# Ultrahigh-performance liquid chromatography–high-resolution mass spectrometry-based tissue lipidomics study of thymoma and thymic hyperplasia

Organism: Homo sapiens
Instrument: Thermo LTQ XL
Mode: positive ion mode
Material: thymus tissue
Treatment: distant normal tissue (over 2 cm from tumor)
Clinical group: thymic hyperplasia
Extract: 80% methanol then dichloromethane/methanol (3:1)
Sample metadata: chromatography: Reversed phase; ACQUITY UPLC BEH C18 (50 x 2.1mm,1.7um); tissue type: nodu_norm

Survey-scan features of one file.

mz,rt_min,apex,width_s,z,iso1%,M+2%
554.548,4.55,3.0e3,11,-,-,-
115.122,4.56,6.3e4,21,-,-,-
196.765,4.56,4.9e3,15,-,-,-
654.542,4.56,2.3e3,8,1,58,-
178.036,4.58,4.6e3,28,-,-,-
352.247,4.58,2.4e3,35,-,-,-
535.395,4.58,2.4e3,8,-,-,-
448.434,4.58,2.3e3,9,-,-,-
127.086,4.58,2.1e3,42,-,-,-
802.592,4.64,1.0e4,10,-,-,-
198.653,4.64,3.4e3,10,-,-,-
550.480,4.64,2.2e3,6,-,-,-
125.107,4.66,2.7e4,348,-,-,-
678.564,4.66,4.1e3,9,1,37,-
368.424,4.70,2.3e3,40,-,-,-
111.091,4.72,5.7e4,5,-,-,-
437.344,4.72,2.2e4,94,1,11,-
670.464,4.72,3.8e3,9,1,64,-
698.496,4.74,1.2e4,8,1,46,-
670.238,4.76,2.9e3,5,-,-,-
132.101,4.78,6.3e4,8,-,-,-
111.091,4.78,5.8e4,7,-,-,-
102.129,4.78,3.4e3,7,-,-,-
496.506,4.78,3.0e3,9,1,45,-
385.345,4.82,1.1e4,7,1,24,-
800.576,4.82,6.9e3,11,1,48,-
516.424,4.84,3.8e4,19,1,22,4
726.527,4.84,7.4e3,9,1,37,-
429.229,4.84,2.2e3,7,-,-,-
416.371,4.85,4.0e3,92,-,-,-
198.644,4.85,2.8e3,9,-,-,-
780.550,4.87,7.8e3,8,1,41,12
118.122,4.87,3.7e3,137,-,-,-
111.091,4.89,5.7e4,12,-,-,-
167.154,4.89,4.0e3,34,-,-,-
554.476,4.91,3.8e3,7,-,-,-
191.085,4.91,3.6e3,20,-,-,-
480.547,4.91,3.1e3,9,-,-,-
130.122,4.91,2.5e3,66,-,-,-
548.516,4.93,5.8e3,6,1,27,-
670.559,4.95,2.1e3,18,1,45,-
115.122,4.97,6.3e4,7,-,-,-
116.143,4.97,4.0e4,161,-,-,-
658.621,4.97,3.6e3,62,1,57,-
668.543,4.97,2.6e3,22,-,-,-
447.381,4.99,5.1e3,9,-,-,-
696.574,4.99,4.7e3,12,1,50,-
198.648,4.99,2.6e3,16,-,-,-
675.542,5.01,6.2e4,7,1,24,4
562.564,5.01,8.2e3,8,1,37,-
654.564,5.03,5.7e3,11,1,42,-
368.388,5.03,2.5e3,6,-,-,-
658.523,5.05,3.0e3,9,1,44,-
115.122,5.07,6.7e4,11,-,-,-
686.554,5.07,1.3e4,8,1,39,10
111.091,5.09,5.5e4,28,-,-,-
574.531,5.09,3.8e3,8,1,32,-
494.563,5.09,3.5e3,61,-,-,-
686.179,5.09,3.4e3,16,1,57,39
614.595,5.09,3.1e3,45,-,-,-
239.148,5.09,2.5e3,19,-,-,-
680.580,5.11,1.1e4,11,1,49,-
508.469,5.11,3.8e3,7,-,-,-
172.152,5.11,2.6e3,36,-,-,-
523.517,5.11,2.2e3,9,-,-,-
652.548,5.13,6.6e3,13,1,44,-
584.559,5.15,1.7e4,8,1,28,-
158.117,5.15,4.5e3,38,-,-,-
830.564,5.15,3.9e3,13,1,78,-
144.065,5.15,3.3e3,47,-,-,-
626.212,5.17,3.6e3,8,-,-,-
678.563,5.21,9.0e3,8,1,43,-
464.371,5.21,6.0e3,100,-,-,-
526.516,5.21,4.7e3,9,1,41,-
115.122,5.23,6.5e4,15,-,-,-
196.758,5.25,4.4e3,5,-,-,-
132.101,5.34,6.7e4,7,-,-,-
116.143,5.34,4.1e4,13,-,-,-
103.122,5.34,1.2e4,303,-,-,-
196.763,5.34,4.7e3,8,-,-,-
128.070,5.34,2.9e3,15,-,-,-
754.558,5.36,3.8e3,7,1,53,-
144.138,5.36,3.1e3,36,-,-,-
272.221,5.38,3.3e3,32,-,-,-
698.497,5.40,4.2e4,8,1,39,7
850.247,5.40,3.1e3,8,1,58,55
1153.716,5.44,1.1e4,5,1,62,25
791.561,5.44,2.3e3,5,-,-,-
759.219,5.44,2.1e3,35,-,-,-
795.561,5.46,6.6e3,12,1,49,-
978.757,5.46,2.3e3,28,1,83,-
1194.814,5.48,3.2e3,26,-,-,-
773.567,5.48,3.0e3,7,-,-,-
745.546,5.48,2.7e3,8,-,-,-
102.131,5.48,2.2e3,31,-,-,-
325.219,5.50,4.7e3,107,-,-,-
650.532,5.50,2.7e3,18,-,-,-
994.754,5.50,2.2e3,11,-,-,-
115.122,5.52,6.4e4,13,-,-,-
510.485,5.52,6.4e3,9,1,39,-
488.392,5.52,5.7e3,38,-,-,-
522.883,5.52,3.2e3,14,-,-,-
452.920,5.52,3.0e3,21,-,-,-
794.578,5.52,3.0e3,15,-,-,-
826.590,5.52,2.1e3,18,-,-,-
146.164,5.52,2.1e3,17,-,-,-
338.341,5.53,2.0e4,13,1,14,-
272.937,5.53,9.9e3,13,-,-,-
504.969,5.53,3.8e3,11,-,-,-
198.647,5.53,3.5e3,21,-,-,-
181.101,5.53,3.3e3,11,-,-,-
677.556,5.53,3.2e3,12,-,-,-
965.725,5.53,2.5e3,13,-,-,-
546.906,5.53,2.4e3,7,-,-,-
280.263,5.53,2.3e3,38,-,-,-
425.360,5.53,2.3e3,54,-,-,-
310.988,5.53,2.2e3,27,-,-,-
788.520,5.53,2.2e3,13,-,-,-
116.143,5.55,4.0e4,62,-,-,-
265.007,5.55,3.1e4,9,-,-,-
356.939,5.55,1.1e4,11,-,-,-
122.080,5.55,1.1e4,7,-,-,-
223.148,5.55,1.0e4,22,-,-,-
406.915,5.55,9.8e3,12,-,-,-
385.349,5.55,8.5e3,17,-,-,-
518.912,5.55,5.9e3,13,-,-,-
305.078,5.55,5.5e3,9,-,-,-
426.980,5.55,4.9e3,10,-,-,-
412.928,5.55,4.5e3,7,-,-,-
325.064,5.55,3.7e3,11,-,-,-
434.910,5.55,3.7e3,12,-,-,-
753.276,5.55,3.1e3,7,-,-,-
654.329,5.55,3.1e3,15,-,-,-
428.387,5.55,2.9e3,14,-,-,-
300.983,5.55,2.9e3,9,-,-,-
439.056,5.55,2.6e3,12,-,-,-
618.062,5.55,2.4e3,25,-,-,-
478.459,5.55,2.3e3,10,-,-,-
355.367,5.55,2.1e3,13,-,-,-
767.329,5.55,2.1e3,4,-,-,-
267.982,5.57,4.0e4,11,-,-,-
487.038,5.57,2.4e4,9,1,9,-
378.999,5.57,1.5e4,11,-,-,-
283.018,5.57,1.4e4,12,-,-,-
307.054,5.57,8.5e3,6,-,-,-
259.965,5.57,6.8e3,7,-,-,-
514.954,5.57,4.7e3,11,-,-,-
198.653,5.57,4.6e3,11,-,-,-
725.282,5.57,4.3e3,6,-,-,-
287.073,5.57,4.0e3,7,-,-,-
218.060,5.57,3.1e3,21,-,-,-
406.327,5.57,3.0e3,7,-,-,-
301.125,5.57,2.6e3,9,-,-,-
189.102,5.57,2.5e3,14,-,-,-
494.889,5.57,2.4e3,16,-,-,-
274.017,5.57,2.3e3,12,-,-,-
976.741,5.57,2.3e3,23,-,-,-
992.735,5.57,2.3e3,17,1,73,-
459.042,5.57,2.3e3,11,-,-,-
532.964,5.57,2.3e3,15,-,-,-
519.100,5.57,2.2e3,9,-,-,-
239.987,5.57,2.2e3,8,-,-,-
474.902,5.57,2.2e3,14,-,-,-
236.167,5.57,2.1e3,17,-,-,-
384.934,5.59,3.7e4,11,-,-,-
134.986,5.59,1.1e4,29,-,-,-
194.060,5.59,7.4e3,11,-,-,-
196.764,5.59,7.3e3,9,-,-,-
136.061,5.59,6.3e3,28,-,-,-
398.986,5.59,6.3e3,12,-,-,-
494.967,5.59,5.0e3,13,-,-,-
105.042,5.59,5.0e3,9,-,-,-
265.195,5.59,4.7e3,14,-,-,-
231.970,5.59,3.8e3,11,-,-,-
409.016,5.59,3.5e3,11,-,-,-
802.592,5.59,3.3e3,21,-,-,-
316.963,5.59,3.2e3,19,-,-,-
794.588,5.59,2.8e3,14,-,-,-
340.924,5.59,2.8e3,14,-,-,-
161.070,5.59,2.6e3,60,-,-,-
471.923,5.59,2.6e3,9,-,-,-
201.008,5.59,2.6e3,56,-,-,-
384.346,5.60,5.5e4,19,-,-,-
494.563,5.60,1.5e4,9,1,29,-
318.942,5.60,8.0e3,11,-,-,-
224.956,5.60,6.8e3,10,-,-,-
336.007,5.60,3.1e3,11,-,-,-
312.929,5.60,3.0e3,14,-,-,-
228.195,5.60,2.9e3,21,-,-,-
429.211,5.60,2.5e3,25,-,-,-
197.128,5.60,2.2e3,27,-,-,-
584.559,5.62,4.5e4,8,1,27,7
221.059,5.62,1.4e4,46,-,-,-
150.112,5.62,7.7e3,46,-,-,-
273.493,5.62,4.4e3,23,-,-,-
490.917,5.62,3.8e3,13,-,-,-
790.555,5.62,2.9e3,25,-,-,-
116.081,5.62,2.9e3,25,-,-,-
294.981,5.64,8.1e3,21,-,-,-
832.581,5.64,4.3e3,10,1,54,-
